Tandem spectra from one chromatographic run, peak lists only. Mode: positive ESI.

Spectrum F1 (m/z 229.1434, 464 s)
```
111.078, 570
129.069, 3147
147.082, 3862
193.111, 1127
197.046, 469
211.134, 9999
```

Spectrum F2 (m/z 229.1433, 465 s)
```
111.123, 483
129.075, 3169
141.140, 403
147.077, 3720
193.140, 1240
197.017, 436
211.158, 9999
```

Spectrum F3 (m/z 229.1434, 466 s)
```
111.089, 611
129.070, 3205
147.064, 4121
193.094, 1219
211.154, 9999
```

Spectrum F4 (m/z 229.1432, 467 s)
```
83.070, 426
88.099, 413
111.053, 573
129.056, 3340
141.093, 462
147.077, 3781
193.122, 1195
197.032, 458
211.101, 9999
```

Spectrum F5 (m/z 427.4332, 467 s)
```
339.700, 9999
357.437, 848
395.414, 8715
396.109, 3042
413.379, 899
```

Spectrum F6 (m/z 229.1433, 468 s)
```
83.100, 420
111.095, 617
129.068, 3191
141.097, 421
147.061, 3903
193.081, 1108
196.996, 453
211.103, 9999
```

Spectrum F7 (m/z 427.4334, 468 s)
```
340.039, 6083
395.418, 9999
396.129, 4018
```

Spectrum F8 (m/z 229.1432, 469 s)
```
111.113, 524
129.088, 2995
141.084, 467
147.045, 3718
193.108, 1120
197.021, 409
211.137, 9999
```

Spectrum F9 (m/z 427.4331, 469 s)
```
339.727, 9999
396.178, 2634
413.486, 1174
```

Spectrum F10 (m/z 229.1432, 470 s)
```
88.081, 435
129.064, 3125
147.044, 3752
193.071, 1109
196.997, 448
211.117, 9999
```

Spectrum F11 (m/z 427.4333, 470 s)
```
340.126, 5507
357.443, 1670
394.443, 1753
395.379, 8295
396.000, 9999
413.462, 1802
```

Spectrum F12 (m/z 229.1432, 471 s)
```
111.092, 664
129.082, 3144
147.059, 3679
193.114, 1083
196.987, 478
211.127, 9999
```

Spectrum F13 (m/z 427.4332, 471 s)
```
339.743, 9999
395.418, 8261
396.120, 3161
413.401, 936
```

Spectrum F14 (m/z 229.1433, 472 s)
```
83.088, 429
111.113, 539
129.059, 2915
147.073, 3903
193.073, 964
197.043, 417
211.109, 9999
```

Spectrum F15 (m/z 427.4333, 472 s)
```
339.690, 9960
357.429, 825
394.804, 1608
395.747, 9999
413.361, 935
```

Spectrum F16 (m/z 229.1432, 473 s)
```
88.107, 465
111.092, 629
129.088, 3296
141.171, 500
147.058, 3816
193.103, 1036
197.040, 449
211.132, 9999
```

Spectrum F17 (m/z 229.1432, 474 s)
```
88.111, 466
111.107, 587
129.087, 3191
147.052, 3945
193.117, 1272
197.043, 428
211.137, 9999
```

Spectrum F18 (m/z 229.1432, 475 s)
```
88.103, 431
111.047, 568
129.063, 3300
147.072, 4001
193.118, 1108
197.082, 459
211.122, 9999
```

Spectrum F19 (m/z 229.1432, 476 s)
```
111.104, 582
129.071, 3393
141.115, 408
147.071, 4267
193.105, 1034
197.072, 478
211.139, 9999
```

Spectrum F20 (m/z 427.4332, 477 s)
```
271.227, 435
340.132, 9999
396.132, 9901
413.443, 3576
```

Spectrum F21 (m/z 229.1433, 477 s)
```
111.137, 523
129.093, 3117
141.144, 407
147.105, 3813
193.147, 1016
197.106, 445
211.167, 9999
```

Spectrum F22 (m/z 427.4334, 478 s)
```
340.047, 5976
395.390, 9999
396.129, 3835
413.427, 1311
```

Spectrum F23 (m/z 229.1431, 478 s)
```
111.067, 530
129.115, 3315
141.073, 482
147.121, 4077
193.123, 1296
197.097, 400
211.123, 9999
```

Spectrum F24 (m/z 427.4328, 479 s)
```
339.690, 9999
395.443, 8529
396.114, 3257
413.433, 903
```

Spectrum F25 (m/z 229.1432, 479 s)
```
88.105, 465
111.095, 577
129.075, 3210
147.096, 3537
193.091, 1205
197.099, 467
211.140, 9999
```

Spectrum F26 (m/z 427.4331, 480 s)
```
340.123, 5561
395.393, 8075
395.995, 9999
413.409, 1715
```

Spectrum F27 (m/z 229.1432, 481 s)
```
88.124, 449
111.085, 510
129.067, 3264
141.115, 478
147.101, 4016
193.113, 1191
197.001, 437
211.116, 9999
```

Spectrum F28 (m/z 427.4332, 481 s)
```
338.877, 455
339.764, 9999
396.184, 2822
413.446, 951
```

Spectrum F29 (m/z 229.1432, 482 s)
```
83.117, 417
129.094, 3222
141.134, 401
147.089, 3872
193.128, 1449
211.158, 9999
```

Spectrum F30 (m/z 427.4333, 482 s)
```
340.048, 8876
395.389, 8227
395.996, 9999
413.400, 1775
```

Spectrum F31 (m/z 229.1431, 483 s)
```
88.095, 433
111.081, 551
129.075, 3298
147.075, 3945
193.085, 1091
197.058, 407
211.127, 9999
```

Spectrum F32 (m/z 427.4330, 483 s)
```
338.785, 431
339.685, 9999
357.419, 945
394.479, 1088
396.108, 3042
413.372, 975
```

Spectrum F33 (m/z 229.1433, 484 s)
```
111.088, 510
129.096, 3276
147.063, 3796
193.084, 1084
197.095, 517
211.127, 9999
```

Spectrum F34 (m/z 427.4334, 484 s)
```
339.755, 9999
395.255, 5722
396.004, 6152
413.392, 1038
```

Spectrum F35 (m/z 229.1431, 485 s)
```
88.126, 502
111.122, 617
129.075, 3454
141.157, 413
147.080, 4087
193.129, 1084
197.047, 508
211.167, 9999
```

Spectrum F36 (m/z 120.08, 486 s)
```
88.995, 3366
90.002, 1521
91.120, 1036
93.112, 9999
102.080, 1149
103.069, 5468
103.938, 2113
104.988, 4614
116.991, 402
```

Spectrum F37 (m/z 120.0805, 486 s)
```
89.068, 1391
90.051, 1476
91.114, 1296
93.099, 9999
102.123, 810
103.126, 5888
104.036, 1666
105.006, 2300
```

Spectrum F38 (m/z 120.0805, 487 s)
```
89.057, 1040
90.044, 444
92.089, 536
93.086, 9999
103.102, 5219
104.046, 957
105.067, 2612
```

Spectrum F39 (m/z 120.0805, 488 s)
```
89.020, 779
90.071, 619
91.097, 1936
93.103, 9999
102.107, 707
103.127, 7753
104.045, 1149
105.023, 834
```

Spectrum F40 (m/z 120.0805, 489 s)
```
89.047, 601
91.095, 994
93.087, 9999
103.121, 6044
104.082, 942
105.045, 1817
```

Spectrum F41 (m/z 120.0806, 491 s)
```
89.055, 646
102.138, 2201
103.101, 9999
104.043, 1272
105.084, 1926
```

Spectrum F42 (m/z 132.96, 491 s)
```
87.028, 987
88.936, 9999
101.043, 1228
105.094, 1224
```

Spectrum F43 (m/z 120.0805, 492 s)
```
89.065, 981
93.053, 9999
102.140, 713
103.046, 5776
103.947, 1179
105.025, 737
```

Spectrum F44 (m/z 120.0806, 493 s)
```
89.023, 455
90.080, 627
91.127, 1095
93.068, 9999
94.118, 712
103.092, 6503
105.022, 753
```

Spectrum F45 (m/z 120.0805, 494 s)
```
89.060, 759
89.935, 473
93.118, 9999
103.110, 5541
104.086, 1172
105.057, 1224
```

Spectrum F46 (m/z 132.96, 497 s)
```
87.069, 842
89.046, 9999
101.068, 1290
105.092, 1097
```

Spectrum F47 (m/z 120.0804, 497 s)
```
91.070, 1296
93.102, 9999
104.069, 548
```

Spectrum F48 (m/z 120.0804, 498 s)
```
89.044, 1273
91.110, 867
93.078, 9999
102.120, 1136
103.059, 6967
104.956, 1550
```

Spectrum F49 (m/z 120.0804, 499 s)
```
89.078, 878
93.131, 9999
94.093, 962
103.141, 5429
105.117, 800
```

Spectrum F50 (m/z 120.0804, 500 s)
```
90.056, 767
92.031, 552
93.122, 9999
94.115, 1100
102.077, 410
103.062, 6557
104.040, 555
105.137, 599
```

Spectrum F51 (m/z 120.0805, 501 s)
```
89.055, 566
90.053, 479
91.054, 1374
93.076, 9999
94.041, 580
103.112, 5429
104.108, 583
105.053, 1507
```

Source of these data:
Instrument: LTQ Orbitrap Velos (Thermo Scientific)
Run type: pooled QC
Study: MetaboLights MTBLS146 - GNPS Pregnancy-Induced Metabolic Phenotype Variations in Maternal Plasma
